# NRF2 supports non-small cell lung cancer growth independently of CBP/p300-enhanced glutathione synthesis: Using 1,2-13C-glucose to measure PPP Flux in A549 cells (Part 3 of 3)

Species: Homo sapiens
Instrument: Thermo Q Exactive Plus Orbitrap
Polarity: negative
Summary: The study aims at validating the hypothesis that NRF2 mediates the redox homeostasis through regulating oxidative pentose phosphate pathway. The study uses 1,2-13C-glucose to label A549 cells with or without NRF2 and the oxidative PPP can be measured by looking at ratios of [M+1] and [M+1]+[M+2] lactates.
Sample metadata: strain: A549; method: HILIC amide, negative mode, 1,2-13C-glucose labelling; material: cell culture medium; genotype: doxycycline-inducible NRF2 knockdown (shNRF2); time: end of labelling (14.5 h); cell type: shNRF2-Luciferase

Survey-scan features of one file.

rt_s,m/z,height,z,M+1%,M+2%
219,170.045,9.8e4,-,-,-
220,125.899,2.2e5,-,-,-
220,292.946,1.7e5,-,-,-
220,122.023,9.3e4,-,-,-
220,346.552,7.3e4,-,-,-
220,118.926,2.7e5,-,-,-
220,141.010,2.5e5,-,-,-
220,363.057,1.6e5,-,-,-
220,117.054,1.2e5,-,-,-
220,216.994,9.5e4,-,-,-
220,224.877,7.4e4,-,-,-
220,125.899,2.4e5,-,-,-
220,284.056,2.0e5,-,-,-
220,249.098,1.8e5,-,-,-
220,132.922,1.8e5,-,-,-
220,217.011,1.6e5,-,-,-
220,297.280,9.2e4,-,-,-
220,346.260,7.3e4,-,-,-
221,310.902,1.0e5,-,-,-
221,148.969,1.4e5,-,-,-
222,116.971,1.1e5,-,-,-
222,183.102,7.4e4,-,-,-
222,140.961,2.4e5,-,-,-
222,418.057,1.6e5,1,28,-
222,446.099,1.0e5,-,-,-
222,294.982,7.6e4,-,-,-
222,301.035,9.5e4,-,-,-
222,363.559,7.5e4,-,-,-
223,116.971,1.2e5,-,-,-
223,112.039,1.1e5,-,-,-
223,121.028,7.3e5,-,-,-
223,125.899,2.6e5,-,-,-
223,448.079,1.2e5,-,-,-
223,217.107,8.7e4,-,-,-
224,117.927,8.9e5,-,-,-
224,173.045,8.7e5,1,9,-
224,116.933,3.0e5,-,-,-
224,141.010,2.5e5,-,-,-
224,159.065,2.2e5,-,-,-
224,415.075,1.3e5,2,62,-
224,141.071,2.4e5,-,-,-
224,249.102,1.9e5,-,-,-
224,217.011,1.8e5,-,-,-
224,355.065,1.6e5,-,-,-
224,186.050,1.2e5,-,-,-
224,248.842,8.8e4,-,-,-
224,129.055,4.1e5,-,-,-
224,189.050,1.9e5,-,-,-
224,309.052,8.0e4,-,-,-
224,102.055,7.5e4,-,-,-
224,143.063,7.4e4,-,-,-
224,185.046,2.5e5,-,-,-
224,456.995,1.2e5,-,-,-
224,248.956,9.8e4,-,-,-
224,147.962,7.6e4,-,-,-
224,197.008,7.5e4,-,-,-
225,188.056,3.6e5,-,-,-
225,305.023,2.4e5,-,-,-
225,187.053,1.5e5,-,-,-
225,300.009,1.0e5,-,-,-
225,145.086,7.4e4,-,-,-
226,99.924,1.2e5,-,-,-
226,141.068,1.2e5,-,-,-
226,125.899,2.4e5,-,-,-
226,146.907,2.1e5,-,-,-
226,249.096,9.5e4,-,-,-
226,117.927,9.0e5,-,-,-
226,140.962,2.3e5,-,-,-
226,101.980,8.3e4,-,-,-
226,216.994,7.8e4,-,-,-
226,148.905,7.8e4,-,-,-
227,82.029,2.0e5,-,-,-
227,187.060,1.4e5,-,-,-
227,143.990,2.5e5,-,-,-
227,248.990,9.1e4,-,-,-
227,355.567,8.1e4,-,-,-
227,463.012,1.3e5,-,-,-
227,141.023,1.1e5,-,-,-
227,137.026,7.5e4,-,-,-
227,274.881,7.3e4,-,-,-
227,254.961,8.5e4,-,-,-
228,116.971,1.0e5,-,-,-
228,223.019,6.4e5,-,-,-
228,420.073,3.4e5,-,-,-
228,425.049,8.8e4,-,-,-
228,123.901,6.3e5,-,-,-
228,121.040,7.5e4,-,-,-
229,116.933,2.6e5,-,-,-
229,141.070,2.3e5,-,-,-
229,62.003,2.0e5,-,-,-
229,373.083,8.1e4,-,-,-
229,145.050,1.0e6,-,-,-
229,141.010,2.5e5,-,-,-
229,125.899,2.2e5,-,-,-
229,283.028,1.2e5,-,-,-
229,223.038,8.5e5,2,29,-
229,147.945,2.4e5,-,-,-
230,201.996,2.3e5,-,-,-
230,416.581,1.0e5,-,-,-
230,321.064,8.5e4,-,-,-
230,73.028,1.6e6,-,-,-
230,216.900,8.2e4,-,-,-
230,299.056,3.5e5,-,-,-
230,290.985,1.2e5,-,-,-
230,216.944,1.1e5,-,-,-
230,146.053,1.0e5,-,-,-
230,199.022,8.1e4,-,-,-
230,428.024,7.1e4,-,-,-
231,99.007,6.9e5,-,-,-
231,345.051,2.7e5,-,-,-
231,125.899,1.7e5,-,-,-
231,201.042,1.1e5,-,-,-
231,73.028,1.5e6,1,5,-
231,158.911,1.5e6,-,-,-
231,115.002,3.0e5,-,-,-
231,187.024,1.1e5,-,-,-
231,348.042,2.3e5,-,-,-
231,421.076,8.4e4,-,-,-
231,155.107,7.9e4,-,-,-
231,425.123,3.5e5,1,21,-
231,327.087,1.6e5,-,-,-
231,217.011,1.5e5,-,-,-
231,456.091,1.3e5,-,-,-
231,179.057,1.2e5,-,-,-
231,189.076,9.2e4,-,-,-
232,279.095,1.5e6,1,9,-
232,298.102,1.0e6,1,14,-
232,316.024,9.2e5,1,14,-
232,433.205,7.5e5,1,21,-
232,390.064,6.2e5,1,17,-
232,172.108,4.4e5,-,-,-
232,455.187,3.9e5,1,16,-
232,161.045,3.8e5,-,-,-
232,374.088,3.3e5,-,-,-
232,134.894,3.1e5,-,-,-
232,380.105,2.0e5,-,-,-
232,402.100,1.1e5,-,-,-
232,354.086,1.0e5,-,-,-
232,325.311,7.6e4,-,-,-
232,189.040,7.4e4,-,-,-
232,310.036,1.2e6,-,-,-
232,154.098,5.9e5,-,-,-
232,198.088,5.9e5,-,-,-
232,217.096,5.7e5,-,-,-
232,330.032,5.3e5,-,-,-
232,247.990,2.0e5,-,-,-
232,432.111,2.0e5,-,-,-
232,293.176,1.4e5,-,-,-
232,369.097,1.4e5,-,-,-
232,484.142,1.3e5,-,-,-
232,238.081,1.2e5,-,-,-
232,127.050,1.2e5,-,-,-
232,121.039,1.2e5,-,-,-
232,144.065,9.7e4,-,-,-
232,355.081,9.3e4,-,-,-
232,152.046,7.4e4,-,-,-
232,433.068,1.4e6,1,29,-
232,398.124,3.4e5,1,22,-
232,208.028,1.6e5,-,-,-
232,295.085,9.8e4,-,-,-
232,95.979,9.2e4,-,-,-
232,462.108,8.2e4,-,-,-
232,538.095,7.8e4,-,-,-
232,496.160,7.5e4,-,-,-
232,241.050,1.4e5,-,-,-
232,179.047,8.2e4,-,-,-
233,131.034,5.9e5,-,-,-
233,302.055,1.8e5,-,-,-
233,175.060,1.4e5,-,-,-
233,136.891,9.0e4,-,-,-
233,303.013,8.7e4,-,-,-
233,364.727,7.4e4,-,-,-
233,146.024,7.3e4,-,-,-
233,186.040,7.3e4,-,-,-
233,103.002,6.0e5,-,-,-
233,278.000,5.9e5,-,-,-
233,380.159,1.4e5,-,-,-
233,268.130,7.5e4,-,-,-
233,311.039,2.3e5,-,-,-
233,169.874,1.1e5,-,-,-
234,272.883,6.4e5,-,-,-
234,298.060,7.4e4,-,-,-
234,125.899,1.6e5,-,-,-
234,170.043,1.1e5,-,-,-
234,130.991,2.2e5,-,-,-
234,273.883,1.6e5,-,-,-
234,208.032,1.5e5,-,-,-
234,217.038,1.2e5,-,-,-
234,401.078,1.1e5,-,-,-
234,124.983,8.2e4,-,-,-
234,404.077,7.5e4,-,-,-
234,187.009,7.4e4,-,-,-
235,248.847,1.8e5,-,-,-
235,116.971,1.2e5,-,-,-
235,435.084,2.1e5,1,31,-
235,217.011,1.5e5,-,-,-
235,134.864,7.6e4,-,-,-
235,447.083,1.1e6,-,-,-
235,91.030,8.7e4,-,-,-
235,154.994,8.2e4,-,-,-
235,141.010,2.0e5,-,-,-
235,366.548,1.0e5,2,60,-
235,233.924,1.0e5,-,-,-
235,266.046,9.7e4,-,-,-
235,148.905,7.7e4,-,-,-
236,116.933,2.7e5,-,-,-
236,174.040,1.6e5,-,-,-
236,114.933,4.5e5,-,-,-
236,138.970,4.2e5,-,-,-
236,89.023,6.1e5,-,-,-
236,448.088,3.5e5,-,-,-
236,254.961,9.5e4,-,-,-
236,248.956,8.5e4,-,-,-
236,356.059,8.0e5,2,32,-
236,125.899,2.2e5,-,-,-
236,449.063,9.2e4,-,-,-
236,391.908,8.9e4,-,-,-
237,333.562,1.4e5,-,-,-
237,130.050,1.1e5,-,-,-
237,401.130,9.0e4,-,-,-
237,274.880,7.5e4,-,-,-
237,404.105,1.3e5,-,-,-
237,147.029,8.3e4,-,-,-
237,178.983,7.6e4,-,-,-
238,117.927,9.0e5,-,-,-
238,62.003,2.3e5,-,-,-
238,141.071,1.9e5,-,-,-
238,249.102,1.7e5,-,-,-
238,712.121,7.2e4,-,-,-
238,142.040,7.1e4,-,-,-
238,365.389,1.2e5,-,-,-
238,387.026,1.1e5,-,-,-
239,327.063,1.1e6,-,-,-
239,125.899,2.2e5,-,-,-
239,425.071,1.5e5,-,-,-
239,311.567,7.1e4,-,-,-
239,116.933,2.6e5,-,-,-
239,117.927,9.0e5,-,-,-
239,328.065,1.4e5,-,-,-
240,96.975,6.3e5,-,-,-
240,156.997,5.5e5,-,-,-
240,365.055,1.4e5,-,-,-
240,116.933,3.1e5,-,-,-
240,140.962,1.7e5,-,-,-
240,125.899,2.5e5,-,-,-
240,61.972,2.2e5,-,-,-
240,315.928,8.9e4,-,-,-
241,117.927,8.7e5,-,-,-
241,217.011,1.6e5,-,-,-
241,155.070,9.0e4,-,-,-
241,545.015,7.5e4,-,-,-
241,141.055,7.1e4,-,-,-
241,98.971,3.2e5,-,-,-
241,173.003,1.2e5,-,-,-
241,428.064,7.8e4,-,-,-
241,381.009,2.5e5,1,16,-
241,116.971,8.3e4,-,-,-
242,221.030,1.7e5,-,-,-
242,463.013,1.4e5,-,-,-
242,355.978,1.0e5,-,-,-
242,96.975,6.3e5,-,-,-
242,417.575,1.6e5,-,-,-
242,132.867,1.2e5,-,-,-
242,217.107,8.2e4,-,-,-
242,122.023,7.3e4,-,-,-
243,146.045,1.8e5,-,-,-
243,141.011,1.6e5,-,-,-
243,209.934,8.9e4,-,-,-
243,127.000,1.0e6,-,-,-
243,117.927,9.2e5,-,-,-
243,232.979,7.8e5,-,-,-
243,196.902,1.6e5,-,-,-
243,249.101,1.5e5,-,-,-
243,277.713,1.1e5,-,-,-
243,371.570,8.3e4,-,-,-
243,224.877,7.3e4,-,-,-
243,342.567,4.0e5,2,54,-
243,141.070,1.6e5,-,-,-
243,98.966,7.2e4,-,-,-
244,74.023,1.5e5,-,-,-
244,148.906,7.9e4,-,-,-
244,352.058,8.4e4,-,-,-
244,122.023,7.3e4,-,-,-
244,350.861,8.2e4,-,-,-
245,125.899,2.3e5,-,-,-
245,116.933,3.8e5,-,-,-
245,136.990,3.4e5,-,-,-
245,216.992,1.0e5,-,-,-
245,424.090,7.6e4,-,-,-
245,96.968,1.4e5,-,-,-
245,154.946,6.6e5,-,-,-
245,401.078,1.0e5,-,-,-
245,234.976,9.2e4,-,-,-
245,370.403,7.9e4,-,-,-
245,137.985,7.4e4,-,-,-
246,117.927,9.1e5,-,-,-
246,195.905,5.3e5,-,-,-
246,192.911,1.9e5,-,-,-
246,140.962,1.7e5,-,-,-
246,402.578,1.5e5,-,-,-
246,151.062,1.4e5,-,-,-
246,423.589,1.2e5,-,-,-
246,268.049,7.6e4,-,-,-
246,116.933,3.1e5,-,-,-
246,76.969,1.0e5,-,-,-
247,257.015,1.4e5,-,-,-
247,125.899,2.5e5,-,-,-
247,217.012,1.8e5,-,-,-
247,237.364,1.3e5,-,-,-
247,227.064,1.1e5,-,-,-
247,403.079,7.4e4,-,-,-
247,367.040,2.3e5,2,32,-
247,145.061,1.1e6,-,-,-
247,118.050,1.4e5,-,-,-
248,230.039,1.3e5,-,-,-
248,122.023,8.7e4,-,-,-
248,195.050,7.6e4,-,-,-
248,328.066,7.5e4,-,-,-
248,164.937,7.2e4,-,-,-
248,116.933,3.4e5,-,-,-
248,141.070,1.6e5,-,-,-
248,169.072,1.1e5,-,-,-
248,412.957,9.4e4,-,-,-
248,320.997,9.3e4,-,-,-
248,209.040,9.3e4,-,-,-
249,123.901,6.7e5,-,-,-
249,237.030,2.9e5,-,-,-
249,375.027,1.3e5,2,72,-
249,139.974,9.3e4,-,-,-
249,101.980,8.9e4,-,-,-
249,117.018,4.3e5,-,-,-
249,314.980,4.1e5,-,-,-
249,248.843,1.1e5,-,-,-
249,198.990,1.0e5,-,-,-
249,162.939,8.2e5,-,-,-
249,142.974,5.3e5,-,-,-
249,141.010,1.9e5,-,-,-
249,127.050,1.5e5,-,-,-
249,197.993,1.1e5,-,-,-
249,366.002,1.1e5,-,-,-
249,159.964,1.1e5,-,-,-
249,254.968,9.9e4,-,-,-
249,336.971,8.6e4,-,-,-
249,238.994,1.5e5,-,-,-
250,143.990,2.3e5,-,-,-
250,334.054,1.2e5,2,49,-
250,396.983,1.1e5,-,-,-
250,122.023,7.7e4,-,-,-
250,342.051,7.4e4,-,-,-
250,104.034,9.4e4,-,-,-
251,125.899,2.7e5,-,-,-
251,95.980,1.0e5,-,-,-
251,233.978,9.7e4,-,-,-
251,125.042,4.8e5,-,-,-
251,119.528,1.3e5,-,-,-
252,327.860,1.0e5,-,-,-
252,350.028,9.8e4,-,-,-
252,179.055,1.5e6,1,8,-
252,215.032,3.9e5,-,-,-
252,217.029,1.5e5,-,-,-
252,161.045,1.4e5,-,-,-
252,278.981,8.9e4,-,-,-
252,456.995,7.1e4,-,-,-
252,242.051,3.6e5,-,-,-
252,328.237,1.6e5,-,-,-
252,141.011,1.2e5,-,-,-
252,410.050,1.1e5,-,-,-
252,222.062,1.1e5,-,-,-
252,355.978,9.1e4,-,-,-
252,463.012,7.3e4,-,-,-
253,313.931,5.7e5,-,-,-
253,330.032,3.1e5,-,-,-
253,130.991,1.8e5,-,-,-
253,217.106,7.5e4,-,-,-
253,295.920,8.1e4,-,-,-
253,383.053,8.0e4,-,-,-
253,314.930,1.9e5,-,-,-
253,63.991,1.8e5,-,-,-
253,391.908,9.6e4,-,-,-
253,365.389,7.9e4,-,-,-
253,246.936,7.7e4,-,-,-
253,163.519,6.8e5,2,24,-
253,156.894,3.3e5,-,-,-
253,141.523,2.9e5,-,-,-
253,131.045,1.6e5,-,-,-
253,286.912,1.3e5,-,-,-
253,373.083,7.5e4,-,-,-
254,240.871,1.1e6,-,-,-
254,236.870,4.3e5,-,-,-
254,242.873,4.0e5,-,-,-
254,160.892,3.7e5,-,-,-
254,125.899,2.3e5,-,-,-
254,276.931,1.8e5,-,-,-
254,401.078,9.5e4,-,-,-
254,315.849,8.3e4,-,-,-
254,312.849,7.6e4,-,-,-
254,220.971,7.6e4,-,-,-
254,272.883,1.4e6,-,-,-
254,311.020,1.0e6,1,22,-
254,238.870,7.9e5,-,-,-
